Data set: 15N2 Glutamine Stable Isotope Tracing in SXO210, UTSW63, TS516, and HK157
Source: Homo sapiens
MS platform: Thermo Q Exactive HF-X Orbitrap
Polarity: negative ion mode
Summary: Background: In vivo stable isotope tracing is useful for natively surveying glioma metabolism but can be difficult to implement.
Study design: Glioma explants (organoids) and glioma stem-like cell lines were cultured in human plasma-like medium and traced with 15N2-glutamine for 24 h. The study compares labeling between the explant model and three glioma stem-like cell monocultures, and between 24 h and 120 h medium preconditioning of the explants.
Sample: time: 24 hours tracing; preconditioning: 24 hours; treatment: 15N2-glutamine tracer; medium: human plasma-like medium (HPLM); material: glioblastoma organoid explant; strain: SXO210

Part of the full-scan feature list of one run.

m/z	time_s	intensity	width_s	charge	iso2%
168.050	683	5.4e4	13	-	-
150.002	683	5.3e4	13	-	-
141.048	683	5.2e4	62	-	-
183.974	683	5.0e4	17	-	-
235.871	683	4.9e4	10	-	-
165.001	685	2.4e5	6	-	-
121.005	686	4.1e5	24	-	-
77.040	686	3.1e5	32	-	-
121.039	686	1.3e5	8	-	-
323.038	686	5.3e4	30	-	-
149.009	686	4.2e4	13	-	-
255.238	686	4.0e4	15	-	-
344.958	687	8.5e4	20	-	-
352.105	687	6.8e4	22	-	-
222.028	687	5.5e4	17	-	-
121.004	688	2.9e5	7	-	-
165.036	688	2.7e5	5	-	-
165.010	688	1.6e5	6	-	-
99.020	688	7.0e4	51	-	-
173.000	688	3.9e4	33	-	-
225.252	689	1.5e5	7	-	-
247.022	689	5.9e4	35	-	-
164.462	689	4.4e4	5	-	-
237.091	689	4.3e4	5	-	-
129.038	689	3.8e4	12	-	-
147.030	690	5.6e4	10	-	-
97.029	690	4.7e4	13	-	-
156.912	690	4.0e4	12	-	-
167.057	690	4.0e4	27	-	-
180.017	690	3.7e4	9	-	-
121.032	692	2.7e5	13	-	-
356.898	692	9.5e4	37	-	-
72.009	692	8.0e4	17	-	-
135.045	692	7.5e4	15	-	-
286.973	692	6.9e4	65	-	-
318.921	692	6.6e4	15	-	-
155.038	692	6.3e4	14	-	-
90.010	692	5.2e4	22	-	-
440.883	692	4.8e4	13	-	-
164.462	692	4.7e4	16	-	-
103.040	693	7.7e4	42	-	-
313.053	693	7.0e4	53	-	-
456.857	693	6.4e4	12	-	-
225.062	693	5.8e4	31	-	-
118.051	693	5.5e4	13	-	-
115.015	693	5.1e4	22	-	-
297.243	693	4.6e4	12	-	-
191.056	693	4.6e4	8	-	-
180.088	693	4.2e4	15	-	-
166.994	693	4.2e4	10	-	-
185.082	695	5.3e4	8	-	-
156.030	695	5.0e4	14	-	-
314.928	695	4.8e4	12	-	-
384.893	695	4.1e4	8	-	-
94.993	696	2.2e5	12	-	-
241.217	696	7.6e4	102	-	-
224.165	696	6.9e4	17	-	-
300.490	696	6.5e4	36	-	-
538.860	696	4.6e4	10	-	-
366.986	696	4.6e4	13	-	-
118.969	696	4.4e4	18	-	-
112.015	696	4.1e4	10	-	-
126.017	697	5.5e5	333	-	-
76.970	697	2.7e5	46	-	-
246.981	697	1.7e5	162	-	-
174.947	697	1.2e5	53	-	-
261.072	697	5.2e4	13	-	-
260.975	697	4.6e4	28	-	-
340.203	697	4.3e4	6	-	-
204.970	698	1.4e5	36	-	-
119.032	698	1.1e5	15	-	-
204.913	698	9.5e4	9	-	-
139.938	698	6.7e4	28	-	-
370.868	698	4.9e4	21	-	-
191.020	700	2.5e5	126	-	-
84.009	700	5.8e4	42	-	-
136.040	700	5.0e4	14	-	-
282.207	700	4.2e4	15	-	-
77.040	701	2.2e5	7	-	-
252.884	701	5.6e4	8	-	-
173.045	701	4.6e4	9	-	-
275.935	701	3.8e4	13	-	-
165.007	702	2.6e5	23	-	-
78.919	702	8.1e4	10	-	-
165.578	702	6.1e4	16	-	-
71.014	702	5.5e4	14	-	-
177.040	702	5.4e4	27	-	-
234.976	702	5.3e4	38	-	-
119.060	703	1.1e5	12	-	-
114.056	703	6.3e4	42	-	-
127.040	703	5.7e4	20	-	-
128.037	703	4.3e4	15	-	-
130.087	704	6.5e4	37	-	-
310.914	704	6.4e4	32	-	-
108.045	704	4.8e4	10	-	-
165.044	705	9.8e4	9	-	-
164.983	705	9.5e4	16	-	-
164.993	705	7.7e4	36	-	-
196.065	705	7.5e4	137	-	-
263.012	705	5.4e4	45	-	-
456.857	705	5.4e4	15	-	-
89.043	707	4.0e4	21	-	-
77.040	708	2.4e5	16	-	-
280.957	708	7.1e4	23	-	-
124.004	708	5.2e4	13	-	-
164.035	708	5.1e4	37	-	-
312.172	708	5.0e4	8	-	-
170.943	709	1.7e5	8	-	-
220.887	709	1.1e5	35	-	-
242.176	709	1.1e5	6	-	-
194.914	709	7.4e4	14	-	-
123.020	709	6.7e4	14	-	-
368.871	709	5.5e4	12	-	-
150.002	709	5.4e4	21	-	-
207.051	709	5.2e4	5	-	-
163.051	709	4.6e4	9	-	-
194.900	710	1.0e5	9	-	-
158.127	710	5.7e4	8	-	-
258.975	710	5.4e4	17	-	-
138.987	710	4.8e4	14	-	-
311.975	710	4.8e4	7	-	-
194.946	710	4.6e4	12	-	-
97.029	710	3.9e4	14	-	-
165.060	711	5.6e5	5	-	-
137.035	711	1.0e5	28	-	-
370.881	711	8.0e4	32	-	-
119.031	711	7.3e4	13	-	-
99.009	711	6.1e4	6	-	-
269.212	711	6.0e4	17	-	-
408.899	711	5.3e4	9	-	-
282.958	711	4.1e4	7	-	-
94.993	712	2.4e5	24	-	-
176.895	712	1.2e5	16	-	-
89.026	712	6.9e4	83	-	-
108.022	712	4.5e4	23	-	-
272.097	712	4.3e4	17	-	-
225.255	714	1.5e5	12	-	-
286.916	714	8.3e4	40	-	-
73.029	715	4.4e5	9	-	-
121.033	715	2.4e5	6	-	-
121.006	715	1.4e5	5	-	-
165.040	715	1.2e5	15	-	-
96.977	715	8.9e4	20	-	-
278.929	715	7.9e4	141	-	-
313.053	715	7.0e4	10	-	-
167.058	715	5.7e4	16	-	-
191.056	715	4.1e4	17	-	-
112.051	715	3.8e4	12	-	-
116.934	716	1.2e5	7	-	-
299.026	716	7.4e4	21	-	-
80.917	716	5.5e4	16	-	-
360.932	716	4.7e4	13	-	-
269.249	716	4.4e4	12	-	-
101.025	717	3.3e5	9	-	-
147.030	717	9.1e4	8	-	-
94.982	717	7.5e4	12	-	-
159.066	717	6.9e4	25	-	-
281.248	717	6.7e4	7	-	-
166.054	718	6.5e5	156	-	-
83.025	718	9.6e4	5	-	-
124.004	718	8.5e4	9	-	-
115.015	718	5.9e4	15	-	-
123.009	718	5.6e4	32	-	-
87.020	718	5.4e4	6	-	-
291.083	718	5.3e4	23	-	-
352.105	718	4.9e4	38	-	-
209.934	718	3.7e4	8	-	-
187.097	719	7.3e4	27	-	-
225.062	719	6.5e4	27	-	-
222.028	719	6.3e4	21	-	-
366.986	719	5.2e4	7	-	-
199.134	719	4.4e4	12	-	-
225.252	720	2.0e5	13	-	-
194.854	720	1.9e5	9	-	-
99.926	720	1.6e5	12	-	-
194.911	720	1.6e5	20	-	-
418.901	720	8.3e4	28	-	-
362.906	720	6.0e4	23	-	-
233.155	720	4.9e4	29	-	-
101.042	720	4.9e4	7	-	-
172.970	722	2.1e5	66	-	-
109.041	722	1.4e5	10	-	-
119.032	722	8.4e4	15	-	-
242.966	722	7.6e4	14	-	-
166.027	722	6.3e4	14	-	-
234.976	722	6.0e4	22	-	-
322.986	722	4.3e4	7	-	-
157.062	722	4.2e4	20	-	-
77.040	723	2.4e5	13	-	-
100.926	723	4.8e4	12	-	-
121.054	724	3.9e5	20	-	-
216.854	724	2.2e5	15	-	-
171.139	724	9.9e4	25	-	-
121.039	724	9.0e4	35	-	-
102.056	724	6.9e4	21	-	-
155.037	724	6.9e4	18	-	-
101.025	725	3.8e5	8	-	-
116.952	725	1.8e5	20	-	-
112.004	725	8.3e4	27	-	-
538.860	725	6.1e4	29	-	-
